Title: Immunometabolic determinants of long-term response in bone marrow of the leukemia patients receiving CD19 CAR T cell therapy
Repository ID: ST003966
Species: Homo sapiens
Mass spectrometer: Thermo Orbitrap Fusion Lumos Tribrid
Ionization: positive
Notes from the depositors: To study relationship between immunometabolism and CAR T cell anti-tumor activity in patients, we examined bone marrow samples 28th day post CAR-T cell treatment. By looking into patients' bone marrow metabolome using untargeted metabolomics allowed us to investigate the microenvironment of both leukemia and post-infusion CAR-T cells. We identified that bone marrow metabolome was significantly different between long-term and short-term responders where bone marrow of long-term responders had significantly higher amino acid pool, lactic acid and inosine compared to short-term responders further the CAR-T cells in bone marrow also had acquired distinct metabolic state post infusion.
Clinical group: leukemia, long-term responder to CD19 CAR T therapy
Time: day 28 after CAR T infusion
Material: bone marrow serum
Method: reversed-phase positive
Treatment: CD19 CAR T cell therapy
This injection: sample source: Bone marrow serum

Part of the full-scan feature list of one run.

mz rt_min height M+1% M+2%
1067.055 7.97 2.2e6 - -
1082.563 7.97 2.0e6 107 -
1219.062 7.97 1.9e6 - -
1067.307 7.97 1.7e6 - -
1238.069 7.97 1.5e6 - -
962.496 7.97 1.1e6 111 -
948.492 7.97 9.1e5 - -
1219.490 7.97 2.1e6 - -
1237.211 7.97 1.9e6 78 -
1219.348 7.97 1.9e6 - -
1067.558 7.97 9.0e5 - -
524.363 7.97 7.5e5 - -
167.013 7.99 5.9e5 - -
125.986 7.99 9.7e5 - -
265.163 7.99 5.6e5 - -
167.977 7.99 5.5e5 - -
154.990 8.00 6.1e5 - -
239.183 8.00 5.5e5 - -
299.139 8.01 1.8e6 - -
139.988 8.02 1.3e6 - -
1105.055 8.02 9.7e5 - -
137.987 8.02 7.0e5 - -
112.018 8.02 6.4e5 - -
195.123 8.03 1.4e6 - -
186.956 8.03 1.4e6 - -
128.951 8.03 9.6e5 - -
544.338 8.03 7.8e5 - -
111.020 8.04 1.5e6 - -
1088.439 8.05 3.0e6 - -
967.667 8.05 2.6e6 - -
1161.201 8.05 2.2e6 - -
1161.996 8.05 1.6e6 - -
1162.464 8.06 3.7e6 - -
1161.062 8.06 3.6e6 - -
1338.152 8.06 3.4e6 - -
1244.925 8.06 3.4e6 - -
1337.530 8.06 2.9e6 - -
1328.223 8.06 2.9e6 - -
1340.996 8.06 2.5e6 - -
1448.908 8.07 4.3e6 245 -
1025.586 8.07 4.1e6 - -
1232.847 8.07 4.0e6 - -
1089.558 8.07 3.9e6 - -
1153.660 8.07 3.8e6 - -
1086.184 8.07 3.6e6 - -
1022.291 8.07 3.5e6 - -
1327.990 8.07 3.4e6 - -
1452.662 8.07 3.3e6 - -
1088.373 8.07 3.3e6 - -
1245.209 8.07 3.3e6 - -
1162.531 8.07 3.1e6 - -
1016.117 8.07 3.1e6 - -
1026.115 8.07 2.9e6 - -
1245.352 8.07 2.8e6 - -
1224.060 8.07 2.7e6 - -
1081.685 8.07 2.7e6 - -
966.221 8.07 2.5e6 - -
1233.712 8.07 2.0e6 - -
1018.055 8.07 1.9e6 - -
1079.560 8.08 4.3e6 - -
1337.995 8.08 4.1e6 - -
1086.808 8.08 4.1e6 - -
1071.178 8.08 3.2e6 - -
1018.293 8.08 3.2e6 - -
1245.285 8.08 3.2e6 - -
1072.927 8.08 3.0e6 - -
1023.765 8.08 3.0e6 - -
1158.730 8.08 2.8e6 - -
1008.108 8.08 2.7e6 - -
1015.462 8.08 2.6e6 - -
1338.230 8.08 2.5e6 - -
1026.000 8.08 2.5e6 - -
1244.002 8.08 1.5e6 - -
1449.743 8.09 3.0e6 - -
1025.709 8.10 3.2e6 - -
1088.310 8.11 1.4e6 - -
1154.725 8.12 1.2e6 - -
1153.995 8.12 1.2e6 - -
1160.729 8.13 2.2e6 - -
1233.635 8.13 1.7e6 - -
190.993 8.13 1.6e6 - -
195.138 8.13 1.6e6 - -
1449.826 8.13 1.1e6 - -
1235.925 8.13 9.5e5 - -
1087.563 8.14 2.9e6 - -
1245.137 8.14 1.8e6 - -
139.075 8.17 4.2e6 - -
1087.625 8.17 1.0e6 - -
334.186 8.18 1.6e6 - -
269.157 8.18 7.3e5 - -
113.964 8.19 1.4e6 - -
1338.304 8.19 1.1e6 - -
128.951 8.19 1.0e6 - -
244.191 8.20 4.1e6 - -
266.173 8.20 2.4e6 - -
158.003 8.20 6.2e5 - -
1245.285 8.21 7.7e5 - -
1438.405 8.22 1.0e6 - -
1159.998 8.22 8.7e5 - -
1023.764 8.22 7.4e5 - -
1327.754 8.23 5.5e5 - -
1337.688 8.24 1.1e6 - -
1015.640 8.24 1.0e6 - -
315.134 8.25 1.2e6 - -
214.253 8.28 1.3e6 - -
1327.988 8.28 1.0e6 - -
214.180 8.29 1.6e6 - -
1159.929 8.29 7.2e5 - -
286.958 8.30 1.3e6 - -
284.961 8.30 1.3e6 - -
448.306 8.31 2.8e6 - -
1023.350 8.31 1.0e6 - -
1142.462 8.31 7.0e5 - -
327.142 8.31 5.9e5 - -
450.320 8.32 1.2e6 - -
145.035 8.32 8.1e5 - -
1142.343 8.32 7.5e5 - -
269.157 8.32 5.4e5 - -
1087.309 8.33 1.6e6 - -
342.264 8.33 1.3e6 - -
125.986 8.33 1.0e6 - -
583.255 8.33 8.9e5 - -
230.248 8.35 2.9e6 - -
186.956 8.35 1.5e6 - -
181.086 8.36 3.3e6 - -
1151.063 8.37 1.0e6 - -
199.169 8.37 6.3e5 - -
290.269 8.38 3.4e6 - -
169.977 8.38 1.2e6 - -
1079.179 8.38 1.2e6 - -
126.136 8.38 9.0e5 - -
137.987 8.38 7.5e5 - -
154.990 8.38 6.9e5 - -
302.197 8.39 9.1e5 - -
1337.603 8.39 7.2e5 - -
1242.638 8.39 6.1e5 - -
381.189 8.39 5.8e5 - -
1449.240 8.39 5.4e5 - -
369.189 8.39 5.3e5 - -
257.193 8.40 3.5e6 - -
1086.933 8.40 8.8e5 - -
315.134 8.41 1.4e6 - -
1328.147 8.41 5.4e5 - -
261.110 8.42 9.6e5 - -
295.170 8.43 1.1e6 - -
293.173 8.48 6.0e5 - -
256.181 8.49 9.0e5 - -
601.265 8.50 2.1e6 - -
167.013 8.50 6.7e5 - -
605.237 8.52 1.7e6 - -
518.322 8.52 1.7e6 - -
178.288 8.53 1.2e6 - -
544.337 8.54 1.6e6 33 -
239.183 8.54 1.1e6 - -
211.133 8.55 5.9e5 - -
230.248 8.55 2.6e6 - -
498.346 8.55 1.7e6 - -
297.186 8.55 7.6e5 - -
258.196 8.55 6.0e5 - -
278.139 8.59 1.0e6 - -
414.300 8.62 5.7e5 - -
250.178 8.65 3.4e6 13 -
211.169 8.65 9.3e5 - -
451.230 8.65 7.7e5 - -
175.148 8.65 6.8e5 - -
599.250 8.66 8.4e5 - -
193.159 8.66 7.1e5 - -
279.093 8.67 1.5e6 - -
478.197 8.67 7.9e5 - -
633.255 8.68 1.1e6 - -
269.211 8.68 8.9e5 - -
309.205 8.69 5.4e5 - -
124.087 8.70 8.1e5 - -
519.325 8.70 5.2e5 - -
593.333 8.73 2.4e6 - -
223.064 8.74 2.8e6 - -
370.295 8.74 2.0e6 - -
302.306 8.74 1.3e6 - -
497.171 8.74 7.6e5 - -
255.159 8.75 2.0e6 - -
391.284 8.75 1.2e6 - -
346.222 8.76 8.7e5 - -
583.255 8.77 8.8e5 - -
225.149 8.77 6.4e5 - -
123.080 8.83 2.3e6 - -
357.279 8.83 9.1e5 - -
467.348 8.84 2.4e6 - -
339.268 8.84 2.1e6 - -
506.241 8.84 2.0e6 - -
507.240 8.84 1.5e6 - -
445.178 8.85 2.6e6 30 -
172.170 8.85 2.4e6 - -
467.159 8.85 1.0e6 - -
480.213 8.86 1.7e6 - -
425.215 8.89 5.6e5 - -
226.123 8.92 1.9e6 17 -
632.458 8.92 5.4e5 - -
149.023 8.93 2.1e6 - -
177.055 8.93 1.0e6 - -
462.268 8.93 9.2e5 33 -
